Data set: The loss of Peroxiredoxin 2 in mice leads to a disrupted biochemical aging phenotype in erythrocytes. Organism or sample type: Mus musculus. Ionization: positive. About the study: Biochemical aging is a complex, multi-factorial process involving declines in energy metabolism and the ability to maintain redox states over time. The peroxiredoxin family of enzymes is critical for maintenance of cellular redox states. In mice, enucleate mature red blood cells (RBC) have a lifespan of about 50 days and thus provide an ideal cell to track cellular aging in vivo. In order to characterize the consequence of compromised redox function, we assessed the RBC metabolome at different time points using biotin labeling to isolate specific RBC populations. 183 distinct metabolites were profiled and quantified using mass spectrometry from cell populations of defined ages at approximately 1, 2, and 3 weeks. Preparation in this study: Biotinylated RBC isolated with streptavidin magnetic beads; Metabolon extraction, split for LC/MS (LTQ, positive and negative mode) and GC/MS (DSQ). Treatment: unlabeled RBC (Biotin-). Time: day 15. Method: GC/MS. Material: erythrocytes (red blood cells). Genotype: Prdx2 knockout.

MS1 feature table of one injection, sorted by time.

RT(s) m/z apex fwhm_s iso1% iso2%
218 50.4 6.6e4 3 - -
218 105.1 2.2e5 2 - -
218 103.1 1.1e5 1 - -
218 78.8 7.7e4 1 - -
218 129.1 1.5e5 1 - -
218 67.0 1.3e5 2 - -
218 170.2 9.8e4 2 - -
219 119.9 1.3e5 3 - -
219 264.9 8.2e4 1 31 -
219 144.4 6.5e4 4 - -
219 281.5 1.1e5 2 - -
219 70.0 2.9e5 2 - -
219 57.1 2.0e5 2 - -
219 85.2 1.4e5 2 - -
219 102.0 7.6e4 3 - -
220 54.2 9.7e4 1 - -
220 65.2 7.5e4 1 - -
220 145.1 1.2e5 3 - -
220 51.0 1.1e5 2 - -
220 102.3 1.0e5 2 - -
220 127.9 6.5e4 2 - -
220 128.5 1.7e5 1 - -
220 173.3 1.6e5 1 21 12
220 157.2 1.4e5 2 - -
220 117.1 8.6e4 1 - -
220 172.4 7.0e4 1 - -
220 53.2 6.3e4 2 - -
221 100.2 1.4e5 2 - -
221 84.1 7.4e4 2 - -
221 194.1 6.6e4 2 - -
222 248.7 1.1e5 1 - -
222 105.2 1.1e5 2 - -
222 193.2 1.9e5 2 - -
222 249.3 1.5e5 1 - -
222 267.1 1.2e5 1 - -
222 209.2 1.2e5 5 - -
222 96.3 1.2e5 1 - -
222 119.0 1.1e5 3 - -
222 278.8 1.1e5 1 - -
222 252.1 8.9e4 2 - -
222 251.2 8.5e4 2 - -
222 177.1 7.4e4 1 - -
222 57.1 2.1e5 1 - -
222 104.8 6.5e4 1 - -
222 71.3 1.2e5 2 - -
222 83.8 9.7e4 2 - -
222 83.0 8.3e4 1 - -
223 190.2 1.2e5 2 - -
223 66.1 8.5e4 3 - -
223 113.3 6.7e4 1 - -
223 145.5 6.5e4 4 - -
223 146.3 1.4e5 2 - -
223 261.9 1.3e5 1 - -
223 174.0 8.0e4 2 - -
223 133.1 2.7e5 1 - -
223 191.1 2.5e5 3 - -
223 175.1 2.0e5 2 - -
223 189.1 1.8e5 2 - -
223 206.2 1.7e5 2 - -
223 115.2 9.6e4 1 - -
223 134.2 6.9e4 2 - -
223 176.3 6.3e4 2 - -
223 117.1 1.1e5 2 - -
223 262.5 6.6e4 2 - -
224 148.8 8.9e4 2 - -
225 100.1 1.6e5 2 - -
225 71.1 8.1e4 1 - -
226 266.9 7.8e4 2 - -
226 70.1 1.4e5 2 - -
226 103.0 6.7e4 3 - -
226 125.8 1.2e5 2 - -
226 131.2 7.3e4 3 - -
226 105.0 1.5e5 2 - -
226 96.0 1.0e5 3 - -
227 282.2 1.1e5 3 - -
227 141.1 7.5e4 8 - -
227 87.2 6.4e4 1 - -
227 61.1 7.2e4 1 - -
227 67.1 8.6e4 2 - -
227 55.2 8.0e4 6 - -
228 126.1 1.3e5 3 - -
228 280.7 1.2e5 2 - -
229 68.5 7.8e4 2 - -
229 84.2 1.0e5 2 - -
229 51.1 8.1e4 1 - -
229 190.3 7.8e4 2 - -
230 116.1 1.5e5 2 - -
230 131.2 7.0e4 2 - -
230 187.7 6.9e4 2 - -
230 158.2 6.6e4 1 - -
230 125.9 8.7e4 1 - -
230 148.5 7.8e4 3 - -
231 190.6 9.0e4 3 - -
231 117.2 6.9e4 2 - -
231 65.7 7.1e4 1 - -
231 101.1 6.3e4 1 - -
232 119.6 7.4e4 1 - -
233 187.7 1.3e5 2 - -
233 148.1 1.3e5 5 - -
233 98.9 1.0e5 1 - -
233 114.6 3.1e5 2 - -
233 113.1 2.0e5 2 - -
233 97.0 2.0e5 1 - -
233 84.2 3.0e5 1 - -
233 197.4 2.7e5 2 - -
233 114.0 2.6e5 2 - -
233 76.1 2.0e5 2 - -
233 106.2 1.9e5 2 14 4
233 154.1 1.8e5 2 - -
233 51.2 1.7e5 2 - -
233 168.3 1.3e5 1 - -
233 196.6 1.3e5 1 - -
233 181.6 1.3e5 1 - -
233 50.3 1.0e5 2 - -
233 52.2 7.5e4 2 - -
234 68.0 2.0e5 2 - -
234 125.2 1.9e5 2 - -
234 99.3 1.5e5 2 - -
234 96.1 1.4e5 2 - -
234 106.0 1.3e5 2 - -
234 124.4 1.2e5 2 - -
234 66.2 9.0e4 3 - -
234 129.3 6.6e4 2 - -
234 205.6 6.5e4 3 - -
234 105.4 8.0e4 3 - -
234 194.1 6.6e4 2 - -
234 119.3 8.2e4 2 - -
234 120.0 3.0e5 2 9 -
234 105.0 3.0e5 1 - -
234 118.9 9.3e4 2 - -
234 117.1 8.8e4 2 - -
234 280.4 8.4e4 1 - -
234 265.2 7.8e4 2 - -
234 249.1 7.8e4 2 - -
235 103.2 8.0e4 1 - -
235 63.0 7.7e4 2 - -
235 146.2 1.1e5 2 - -
236 96.1 8.9e4 2 - -
236 145.8 7.3e4 2 - -
236 149.1 9.7e4 2 - -
236 282.3 6.7e4 3 - -
236 71.7 1.9e5 2 - -
237 248.1 6.7e4 1 - -
237 206.3 9.5e4 1 - -
237 143.1 6.3e4 3 - -
238 130.1 1.1e5 3 - -
238 131.1 1.1e5 2 - -
238 172.1 8.6e4 1 - -
238 53.2 6.6e4 1 - -
238 59.3 7.2e4 2 - -
239 96.0 8.0e4 3 - -
239 96.3 7.7e4 3 - -
240 209.1 1.4e5 2 - -
240 191.2 1.3e5 4 - -
240 187.4 6.7e4 4 - -
241 133.1 9.4e4 2 - -
241 190.7 8.7e4 5 - -
241 130.5 6.4e4 1 - -
242 170.2 8.8e4 1 - -
242 125.3 1.9e5 1 - -
242 85.1 1.6e5 1 - -
242 124.2 1.3e5 2 - -
242 68.2 1.2e5 2 - -
242 113.1 8.9e4 1 - -
242 70.1 2.9e5 1 - -
242 98.1 2.4e5 1 - -
242 55.1 1.8e5 1 - -
242 57.1 1.7e5 1 - -
242 54.1 1.5e5 1 - -
242 141.2 1.2e5 1 - -
242 143.3 8.6e4 1 - -
242 83.4 7.6e4 1 - -
242 111.8 7.5e4 1 - -
242 96.1 7.0e4 2 - -
242 129.0 6.6e4 2 - -
242 156.1 1.2e5 1 - -
242 84.1 1.1e5 2 - -
242 123.6 1.1e5 1 - -
242 52.3 8.8e4 2 - -
242 67.9 7.3e4 3 - -
243 51.1 6.5e4 3 - -
243 132.6 8.3e4 2 - -
244 249.2 6.9e4 1 - -
244 248.1 2.0e5 1 - -
245 57.1 1.8e5 1 - -
245 189.0 1.8e5 3 - -
245 265.2 3.1e5 1 - -
245 172.5 2.8e5 2 - -
245 70.1 2.6e5 1 - -
245 316.1 2.6e5 1 35 -
245 261.0 2.5e5 1 - -
245 86.1 2.5e5 1 - -
245 137.1 2.4e5 1 - -
245 178.1 2.1e5 1 - -
245 205.1 2.1e5 1 - -
245 134.1 2.0e5 1 - -
245 196.1 1.7e5 1 12 -
245 103.0 1.5e5 1 - -
245 104.1 1.4e5 1 - -
245 260.1 1.4e5 1 - -
